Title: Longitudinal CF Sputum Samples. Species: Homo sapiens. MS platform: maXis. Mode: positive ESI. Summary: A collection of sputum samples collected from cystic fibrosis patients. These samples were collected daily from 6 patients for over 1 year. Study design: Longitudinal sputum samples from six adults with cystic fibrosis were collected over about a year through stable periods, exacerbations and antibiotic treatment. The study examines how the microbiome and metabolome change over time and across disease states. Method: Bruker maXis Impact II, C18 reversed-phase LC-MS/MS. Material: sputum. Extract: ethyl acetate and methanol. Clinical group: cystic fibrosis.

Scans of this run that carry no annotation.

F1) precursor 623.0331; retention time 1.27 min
peakList = {289.9442: 0.14, 331.9594: 0.17, 351.9637: 0.16, 393.9707: 0.37, 413.9754: 0.21, 415.9784: 0.19, 455.9865: 0.19, 475.9974: 0.31, 477.9866: 0.39, 478.9901: 0.13, 540.0087: 0.86, 541.0104: 0.15, 558.0160: 0.33, 623.0349: 1.00}

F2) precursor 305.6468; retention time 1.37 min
peakList = {70.0579: 0.14, 84.0401: 0.41, 102.0520: 0.09, 110.0680: 1.00, 111.0732: 0.06, 120.0765: 0.03, 166.0580: 0.04, 167.0815: 0.03, 169.1293: 0.07, 176.0813: 0.15, 204.0763: 0.04, 215.1371: 0.23, 216.1342: 0.04, 221.1044: 0.25, 222.1022: 0.05, 235.1187: 0.05, 239.1124: 0.06, 249.1043: 0.07, 250.0844: 0.06, 267.1085: 0.17}

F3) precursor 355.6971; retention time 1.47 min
peakList = {70.0602: 0.25, 72.0760: 0.12, 84.0388: 0.18, 84.0761: 0.36, 86.0907: 0.05, 110.0669: 1.00, 111.0723: 0.05, 112.0840: 0.10, 116.0653: 0.10, 118.0826: 0.09, 120.0768: 0.12, 129.0994: 0.99, 136.0720: 0.08, 139.0825: 0.05, 155.0784: 0.06, 166.0957: 0.05, 169.0943: 0.06, 187.1055: 0.05, 194.0901: 0.17, 199.0701: 0.08, 207.1118: 0.09, 215.1358: 0.12, 225.1269: 0.06, 226.1212: 0.06, 239.1118: 0.21, 240.1334: 0.30, 241.1346: 0.07, 242.1172: 0.06, 244.1313: 0.05, 244.1634: 0.08, 249.0983: 0.07, 256.1662: 0.07, 267.1082: 0.21, 268.1147: 0.06, 284.1364: 0.05, 297.1543: 0.05}

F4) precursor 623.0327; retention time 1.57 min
peakList = {125.9875: 0.20, 289.9516: 0.12, 351.9583: 0.12, 393.9683: 0.20, 413.9779: 0.15, 415.9662: 0.14, 455.9922: 0.14, 457.9933: 0.12, 476.0067: 0.17, 477.9888: 0.37, 496.0021: 0.13, 540.0065: 1.00, 541.0104: 0.15, 558.0193: 0.44, 602.0173: 0.11, 623.0316: 0.83}

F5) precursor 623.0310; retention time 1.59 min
peakList = {331.9360: 0.11, 351.9602: 0.15, 393.9691: 0.14, 415.9790: 0.14, 455.9859: 0.21, 475.9925: 0.31, 477.9903: 0.57, 540.0074: 1.00, 558.0168: 0.41, 623.0329: 0.84}

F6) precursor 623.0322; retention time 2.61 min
peakList = {289.9395: 0.14, 351.9572: 0.14, 373.9688: 0.16, 393.9695: 0.28, 413.9782: 0.15, 415.9732: 0.18, 455.9926: 0.25, 475.9863: 0.14, 477.9768: 0.16, 540.0082: 1.00, 541.0117: 0.18, 558.0153: 0.64, 623.0311: 0.89}

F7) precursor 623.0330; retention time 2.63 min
peakList = {351.9671: 0.13, 391.9754: 0.14, 393.9670: 0.13, 455.9917: 0.21, 475.9915: 0.24, 477.9887: 0.23, 540.0049: 1.00, 541.0009: 0.19, 558.0176: 0.25, 623.0359: 0.53}

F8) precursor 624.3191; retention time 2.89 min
peakList = {70.0600: 0.07, 112.0433: 0.04, 129.0985: 0.06, 136.0573: 0.04, 139.0829: 0.04, 155.0778: 0.06, 157.0951: 0.15, 186.1249: 0.03, 226.1163: 0.05, 227.1013: 0.04, 244.1303: 0.10, 283.1775: 0.04, 311.9472: 0.03, 351.9554: 0.05, 380.2265: 0.04, 393.9698: 0.04, 413.9795: 0.06, 475.9942: 0.04, 477.9909: 0.07, 540.0104: 0.25, 558.0120: 0.09, 622.0291: 1.00}

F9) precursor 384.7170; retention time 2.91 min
peakList = {70.0599: 0.52, 71.0654: 0.05, 82.0613: 0.06, 84.0399: 0.23, 84.0759: 0.22, 86.0922: 0.12, 102.0506: 0.35, 110.0653: 0.14, 129.0985: 0.25, 130.0822: 0.09, 136.0743: 0.13, 141.1012: 0.07, 147.1108: 0.25, 155.0802: 0.38, 156.0814: 0.05, 169.0947: 0.06, 173.0904: 0.33, 183.0746: 0.07, 183.1094: 0.08, 183.1482: 0.54, 184.1506: 0.06, 187.1021: 0.05, 211.1090: 0.06, 211.1442: 0.29, 212.0969: 0.07, 212.1460: 0.05, 226.1560: 0.15, 228.1338: 0.08, 240.1337: 0.05, 244.1649: 1.00, 245.1660: 0.11, 269.1258: 0.05, 313.1854: 0.15, 325.1895: 0.27, 341.1863: 0.11, 358.2056: 0.15}

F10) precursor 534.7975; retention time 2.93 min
peakList = {70.0597: 0.52, 98.0558: 0.24, 115.0844: 0.06, 126.0526: 0.29, 127.0835: 0.88, 128.0869: 0.07, 129.0998: 0.14, 147.0741: 0.11, 155.0794: 1.00, 156.0849: 0.08, 167.1125: 0.08, 186.1233: 0.11, 195.1123: 0.21, 199.1144: 0.04, 209.0910: 0.08, 213.0972: 0.05, 226.1181: 0.09, 244.1273: 0.39, 245.1339: 0.05, 252.1355: 0.14, 269.1608: 0.09, 283.1759: 0.27, 284.1741: 0.05, 293.1637: 0.06, 312.1747: 0.08, 349.1888: 0.13, 360.7071: 0.11, 366.2067: 0.05, 380.2300: 0.41, 381.2356: 0.14, 382.2253: 0.06, 409.2264: 0.07, 477.2788: 0.13, 478.2727: 0.05, 526.3018: 0.13, 527.3039: 0.06}

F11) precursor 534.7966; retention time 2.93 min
peakList = {70.0595: 0.62, 84.0397: 0.06, 98.0562: 0.21, 102.0505: 0.07, 110.0700: 0.08, 126.0523: 0.31, 127.0837: 0.94, 129.0996: 0.37, 130.0470: 0.05, 147.0748: 0.15, 155.0787: 1.00, 156.0797: 0.14, 167.1185: 0.08, 186.1240: 0.13, 195.1131: 0.20, 196.1127: 0.05, 216.0990: 0.06, 244.1283: 0.39, 245.1347: 0.05, 252.1337: 0.17, 253.1365: 0.06, 269.1600: 0.07, 283.1755: 0.38, 284.1796: 0.10, 292.1665: 0.07, 312.6811: 0.06, 349.1906: 0.06, 360.7054: 0.10, 380.2285: 0.49, 381.2321: 0.09, 382.2290: 0.06, 409.2296: 0.08, 457.7597: 0.10, 477.2788: 0.17, 526.2979: 0.17, 527.2996: 0.06}

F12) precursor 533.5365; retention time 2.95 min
peakList = {70.0601: 0.31, 84.0388: 0.05, 84.0735: 0.09, 86.0924: 0.06, 98.0561: 0.25, 102.0522: 0.07, 104.0495: 0.05, 112.0845: 0.06, 126.0523: 0.38, 127.0830: 0.66, 128.0857: 0.07, 129.1002: 0.28, 130.0478: 0.06, 147.0730: 0.10, 155.0795: 1.00, 156.0789: 0.05, 167.1143: 0.18, 186.1197: 0.06, 195.1127: 0.21, 199.0690: 0.05, 209.0915: 0.05, 244.1295: 0.49, 252.1349: 0.23, 283.1778: 0.45, 312.6768: 0.12, 349.1833: 0.11, 360.7073: 0.11, 361.2000: 0.06, 380.2303: 0.49, 409.2341: 0.05, 409.7392: 0.09, 457.7595: 0.07, 458.2640: 0.07, 477.2785: 0.18, 526.2971: 0.18, 527.3060: 0.06}

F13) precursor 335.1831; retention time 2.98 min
peakList = {70.0597: 0.04, 72.0760: 0.10, 84.0402: 0.07, 84.0766: 0.12, 86.0923: 0.07, 97.0710: 0.05, 102.0491: 0.11, 110.0673: 0.10, 120.0643: 0.18, 124.0850: 0.26, 129.0988: 0.13, 130.0475: 0.04, 130.0852: 0.05, 136.0789: 0.04, 154.0907: 0.05, 170.0909: 0.05, 180.0763: 0.17, 181.1027: 0.04, 190.0943: 0.05, 208.1086: 0.06, 209.1052: 0.19, 212.1192: 0.06, 218.0902: 0.04, 235.1186: 0.27, 236.1197: 0.10, 237.1012: 0.14, 238.0994: 0.05, 253.1294: 0.12, 263.1134: 0.47, 264.1020: 0.24, 266.1689: 0.05, 281.1248: 1.00, 282.1260: 0.14, 292.1340: 0.05, 294.1962: 0.05, 320.1388: 0.17}

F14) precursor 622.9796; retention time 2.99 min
peakList = {70.0599: 0.37, 86.0891: 0.10, 101.0648: 0.10, 127.0840: 0.67, 129.0964: 0.16, 130.0472: 0.17, 147.0746: 0.27, 155.0790: 0.30, 157.0968: 0.17, 185.0916: 0.10, 186.0859: 0.10, 216.0872: 0.11, 226.1186: 0.17, 227.1021: 0.12, 244.1301: 1.00, 245.1302: 0.12, 247.9354: 0.11, 268.9850: 0.10, 331.1604: 0.13, 331.9568: 0.11, 393.9748: 0.13, 394.1791: 0.09, 413.9788: 0.18, 415.9844: 0.13, 475.9966: 0.17, 477.9869: 0.17, 540.0062: 0.32, 558.0226: 0.19}

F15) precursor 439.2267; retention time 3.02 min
peakList = {70.0601: 0.30, 72.0760: 0.29, 84.0762: 0.08, 110.0680: 1.00, 111.0714: 0.09, 120.0778: 0.05, 129.0687: 0.05, 129.1000: 0.10, 136.0733: 0.08, 143.1158: 0.32, 156.0739: 0.09, 162.0999: 0.11, 166.0596: 0.06, 171.1118: 0.13, 194.0928: 0.06, 199.1070: 0.19, 215.1384: 0.73, 221.1016: 0.27, 227.1027: 0.29, 233.1062: 0.08, 235.1187: 0.10, 239.1137: 0.18, 249.1000: 0.11, 267.1082: 0.22, 268.1059: 0.05, 295.1048: 0.05, 334.1896: 0.06, 352.2014: 0.16, 354.1716: 0.20, 356.1440: 0.29, 357.1530: 0.05, 368.1560: 0.08, 378.1421: 0.15, 396.1529: 0.28, 397.1559: 0.07, 424.1477: 0.13}

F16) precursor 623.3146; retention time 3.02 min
peakList = {70.0590: 0.32, 110.0694: 0.20, 113.0682: 0.18, 127.0850: 0.28, 129.1014: 0.27, 138.0546: 0.15, 155.0748: 0.26, 244.1324: 0.29, 390.2054: 0.15, 393.9729: 0.26, 415.9720: 0.16, 455.9938: 0.17, 457.9988: 0.21, 475.9932: 0.39, 477.9902: 0.39, 540.0057: 1.00, 541.0085: 0.20, 558.0206: 0.58}

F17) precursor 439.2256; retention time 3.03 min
peakList = {70.0601: 0.51, 72.0752: 0.42, 83.0561: 0.06, 84.0400: 0.10, 84.0759: 0.13, 86.0919: 0.07, 110.0674: 1.00, 120.0751: 0.07, 129.1002: 0.08, 136.0724: 0.08, 141.0974: 0.05, 143.1156: 0.33, 156.0753: 0.07, 162.1003: 0.14, 169.1290: 0.06, 171.1100: 0.13, 183.1481: 0.07, 199.1049: 0.29, 215.1379: 0.45, 221.1037: 0.23, 227.1017: 0.33, 228.1025: 0.06, 235.1162: 0.08, 239.1114: 0.13, 249.0993: 0.11, 267.1082: 0.26, 268.1109: 0.05, 352.1680: 0.06, 352.1981: 0.07, 354.1740: 0.15, 356.1467: 0.15, 357.1508: 0.07, 378.1441: 0.23, 396.1488: 0.13, 397.1557: 0.07, 424.1479: 0.09}

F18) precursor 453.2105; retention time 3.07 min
peakList = {70.0602: 0.16, 84.0379: 0.10, 84.0760: 0.14, 86.0917: 0.12, 101.0673: 0.11, 110.0691: 0.42, 113.0663: 0.07, 115.0834: 0.08, 120.0779: 1.00, 121.0800: 0.16, 127.0474: 0.09, 129.0993: 0.28, 140.0772: 0.09, 147.1146: 0.07, 148.0755: 0.07, 155.1158: 0.08, 159.0893: 0.06, 175.1154: 0.17, 177.1001: 0.80, 178.1039: 0.07, 187.0688: 0.10, 198.1273: 0.07, 205.0956: 0.15, 219.1142: 0.08, 239.1155: 0.08, 255.0515: 0.07, 255.1460: 0.36, 263.1034: 0.08, 270.0661: 0.07, 272.1712: 0.11, 288.0811: 0.12, 288.1975: 0.07, 326.1342: 0.06, 339.1523: 0.07, 343.1761: 0.15, 343.2074: 0.31}

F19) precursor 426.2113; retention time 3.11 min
peakList = {70.0586: 0.08, 72.0777: 0.07, 84.0406: 0.18, 84.0776: 0.08, 86.0905: 0.14, 101.0691: 0.05, 102.0500: 0.28, 110.0651: 0.09, 120.0758: 0.17, 129.0993: 0.18, 130.0837: 0.13, 130.1034: 0.07, 133.0594: 0.09, 136.0736: 0.26, 139.0445: 0.06, 147.1108: 0.43, 166.0838: 0.06, 181.0596: 0.14, 187.0739: 0.06, 199.0699: 0.11, 213.0873: 0.07, 217.0815: 0.26, 218.0863: 0.07, 225.1231: 0.06, 226.1546: 0.15, 227.1521: 0.06, 231.1012: 0.06, 236.1471: 0.06, 237.1210: 0.37, 238.1219: 0.06, 244.1641: 1.00, 245.0735: 0.13, 245.1683: 0.15, 265.1203: 0.09, 328.1066: 0.06, 358.1438: 0.05}

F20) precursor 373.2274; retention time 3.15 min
peakList = {70.0601: 0.03, 84.0402: 0.06, 84.0757: 0.52, 85.0749: 0.03, 86.0917: 0.56, 88.0342: 0.12, 110.0662: 0.11, 120.0766: 0.07, 129.0995: 1.00, 130.0846: 0.03, 130.1018: 0.07, 132.0988: 0.04, 133.0606: 0.04, 139.0881: 0.03, 141.1000: 0.10, 147.1123: 0.06, 156.0986: 0.17, 184.0953: 0.04, 195.1120: 0.06, 197.1636: 0.03, 201.1219: 0.67, 202.1261: 0.04, 222.1227: 0.04, 225.1638: 0.04, 229.1174: 0.04, 240.1332: 0.28, 241.1339: 0.06, 243.1676: 0.05, 258.1422: 0.09, 259.1457: 0.03, 260.1944: 0.18, 276.1582: 0.04, 315.7097: 0.07}

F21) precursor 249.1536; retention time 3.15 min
peakList = {82.0597: 0.05, 84.0387: 0.08, 84.0761: 1.00, 85.0334: 0.08, 85.0602: 0.05, 85.0782: 0.05, 86.0918: 0.33, 88.0321: 0.04, 98.0183: 0.05, 110.0188: 0.09, 113.1030: 0.19, 120.0761: 0.07, 124.0370: 0.04, 129.0992: 0.70, 130.1022: 0.13, 139.0842: 0.09, 141.0986: 0.14, 166.0840: 0.13, 194.1262: 0.05, 201.1227: 0.08, 213.1313: 0.06, 223.1059: 0.05, 240.1352: 0.29, 241.1184: 0.11, 242.1471: 0.05}

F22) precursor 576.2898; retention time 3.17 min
peakList = {70.0583: 0.16, 84.0775: 0.12, 86.0921: 0.26, 110.0671: 1.00, 129.0989: 0.20, 130.0820: 0.07, 136.0738: 0.10, 147.1106: 0.11, 155.0808: 0.07, 173.1282: 0.05, 175.0749: 0.07, 185.0921: 0.07, 199.1825: 0.05, 201.1232: 0.08, 203.0641: 0.05, 213.0847: 0.06, 217.0821: 0.06, 225.0996: 0.06, 229.1547: 0.13, 234.1449: 0.13, 235.1201: 0.06, 241.0862: 0.07, 244.1678: 0.06, 245.0781: 0.05, 265.1277: 0.05, 314.1353: 0.09, 320.1734: 0.17, 321.1763: 0.17, 348.1659: 0.42, 349.1724: 0.09, 353.1418: 0.08, 371.1639: 0.15, 372.1554: 0.05, 456.2442: 0.18, 484.2435: 0.05, 576.2838: 0.11}

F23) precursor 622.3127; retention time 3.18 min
peakList = {70.0600: 0.19, 84.0396: 0.05, 84.0766: 0.05, 86.0933: 0.06, 102.0506: 0.06, 110.0676: 0.10, 129.0991: 0.11, 152.0540: 0.05, 159.0711: 0.06, 183.1530: 0.06, 201.1239: 0.05, 203.1022: 1.00, 204.1051: 0.12, 212.1034: 0.06, 230.1113: 0.13, 231.0993: 0.19, 233.1010: 0.06, 240.1334: 0.06, 249.1039: 0.05, 258.1417: 0.08, 289.9446: 0.05, 313.1573: 0.05, 314.1368: 0.05, 325.1852: 0.06, 331.1459: 0.06, 372.1861: 0.06, 393.9791: 0.06, 407.1846: 0.06, 415.9743: 0.09, 456.2109: 0.07, 460.2008: 0.10, 475.9922: 0.12, 477.9873: 0.11, 540.0082: 0.33, 558.0192: 0.13, 589.2419: 0.05}

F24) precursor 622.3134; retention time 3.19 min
peakList = {70.0604: 0.33, 84.0412: 0.15, 84.0767: 0.21, 102.0523: 0.09, 110.0658: 0.08, 120.0798: 0.10, 129.0659: 0.06, 129.1006: 0.14, 140.0691: 0.08, 159.0752: 0.07, 185.0893: 0.12, 187.1066: 0.07, 195.0791: 0.09, 197.1235: 0.08, 203.1015: 1.00, 204.1045: 0.15, 230.1152: 0.13, 231.0981: 0.28, 240.1373: 0.17, 312.1710: 0.07, 323.1712: 0.09, 330.1316: 0.09, 333.9535: 0.07, 359.1609: 0.09, 374.1215: 0.09, 386.1999: 0.07, 393.9745: 0.18, 413.9792: 0.11, 415.9740: 0.11, 437.2018: 0.07, 455.9937: 0.11, 475.9924: 0.07, 477.9923: 0.18, 540.0104: 0.32, 558.0156: 0.22, 602.0133: 0.08}

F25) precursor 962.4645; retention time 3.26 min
peakList = {70.0601: 0.17, 84.0388: 0.06, 101.0659: 0.17, 136.0581: 0.05, 186.0843: 0.10, 198.0861: 0.08, 203.1017: 1.00, 204.1081: 0.11, 216.0970: 0.06, 226.1186: 0.07, 229.1140: 0.05, 243.1103: 0.07, 243.1480: 0.05, 297.1573: 0.06, 313.1518: 0.12, 314.1326: 0.06, 326.1443: 0.10, 327.1266: 0.05, 331.1615: 0.06, 344.1592: 0.07, 463.2220: 0.08, 586.2665: 0.06, 643.3038: 0.12, 697.8710: 0.05, 743.3756: 0.05, 753.8732: 0.07, 771.3619: 0.10, 778.3922: 0.05, 788.3734: 0.09, 805.3981: 0.05, 828.3875: 0.22, 829.3973: 0.06, 861.4109: 0.05, 861.9197: 0.07, 925.4244: 0.05, 952.9565: 0.05}

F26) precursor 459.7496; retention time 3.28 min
peakList = {70.0596: 0.22, 84.0395: 0.11, 84.0760: 0.07, 86.0912: 0.12, 87.0951: 0.04, 101.0686: 0.04, 102.0500: 0.07, 110.0665: 0.05, 117.0655: 0.05, 127.0848: 0.07, 129.0974: 0.09, 130.0982: 0.05, 132.0986: 0.04, 136.0755: 0.04, 141.0640: 0.06, 145.0582: 0.05, 155.0805: 0.05, 183.1109: 0.08, 184.0729: 0.05, 185.0530: 0.04, 195.1173: 0.04, 200.1393: 0.08, 201.0788: 0.04, 215.1375: 1.00, 216.1418: 0.22, 230.0757: 0.10, 272.1615: 0.05, 291.1447: 0.12, 292.1510: 0.04, 356.1828: 0.04}

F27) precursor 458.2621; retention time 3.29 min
peakList = {70.0594: 0.12, 72.0756: 0.05, 84.0737: 0.06, 86.0903: 0.03, 110.0671: 0.09, 120.0771: 0.04, 129.0995: 0.07, 136.0721: 0.04, 155.0754: 0.04, 201.1293: 0.03, 215.1387: 1.00, 216.1415: 0.10, 226.1485: 0.03, 227.1041: 0.03, 230.0791: 0.05, 272.1616: 0.09, 291.1455: 0.13}

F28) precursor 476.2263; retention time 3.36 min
peakList = {84.0407: 0.10, 84.0746: 0.14, 86.0915: 0.34, 88.0329: 0.09, 102.0505: 0.14, 110.0657: 0.08, 120.0782: 0.20, 129.0983: 0.22, 130.0833: 0.10, 136.0730: 0.08, 141.0646: 0.06, 141.1002: 0.11, 147.1108: 0.09, 156.0994: 0.14, 159.0759: 0.15, 183.1091: 0.10, 184.0977: 0.05, 187.0715: 0.17, 195.1110: 0.04, 197.1279: 0.04, 199.0705: 0.05, 201.1229: 1.00, 202.1260: 0.08, 217.0865: 0.04, 226.0809: 0.09, 226.1166: 0.04, 229.1128: 0.04, 234.1219: 0.05, 240.1341: 0.06, 241.0855: 0.05, 244.0939: 0.10, 261.1246: 0.04, 294.1804: 0.21, 295.1880: 0.04, 316.1152: 0.07, 408.2245: 0.08}

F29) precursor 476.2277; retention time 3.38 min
peakList = {70.0598: 0.14, 72.0760: 0.10, 84.0397: 0.25, 84.0755: 0.26, 86.0914: 1.00, 102.0513: 0.15, 110.0689: 0.23, 120.0782: 0.18, 129.0994: 0.42, 130.0817: 0.08, 136.0735: 0.13, 147.1136: 0.12, 155.0813: 0.08, 156.1021: 0.12, 157.1326: 0.10, 159.0749: 0.07, 181.0575: 0.11, 183.1086: 0.14, 185.1295: 0.07, 185.1653: 0.08, 187.0702: 0.09, 197.1314: 0.09, 199.0671: 0.13, 201.1232: 0.77, 213.1596: 0.08, 217.0858: 0.29, 226.0839: 0.07, 227.0686: 0.25, 228.1542: 0.07, 234.1202: 0.08, 244.0896: 0.12, 245.0772: 0.17, 249.0955: 0.09, 252.1326: 0.08, 294.1415: 0.10, 294.1747: 0.10}

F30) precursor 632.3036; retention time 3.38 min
peakList = {70.0605: 0.22, 84.0389: 0.14, 101.0687: 0.10, 105.0618: 0.08, 110.0667: 0.07, 129.0975: 0.09, 157.1286: 0.07, 186.1203: 0.06, 201.1252: 0.06, 203.1026: 1.00, 204.1019: 0.13, 209.0919: 0.06, 215.1126: 0.09, 239.1183: 0.08, 249.1232: 0.09, 259.0959: 0.07, 266.1118: 0.65, 267.1128: 0.07, 298.1383: 0.09, 331.1212: 0.09, 335.1727: 0.41, 363.1678: 0.33, 364.1652: 0.10, 371.1758: 0.06, 384.1537: 0.06, 402.1661: 0.12, 430.1365: 0.06, 439.2639: 0.10, 440.1893: 0.08, 441.1867: 0.06, 448.2548: 0.16, 476.2537: 0.10, 477.2515: 0.07, 533.2744: 0.13, 534.2999: 0.07, 586.2583: 0.07}
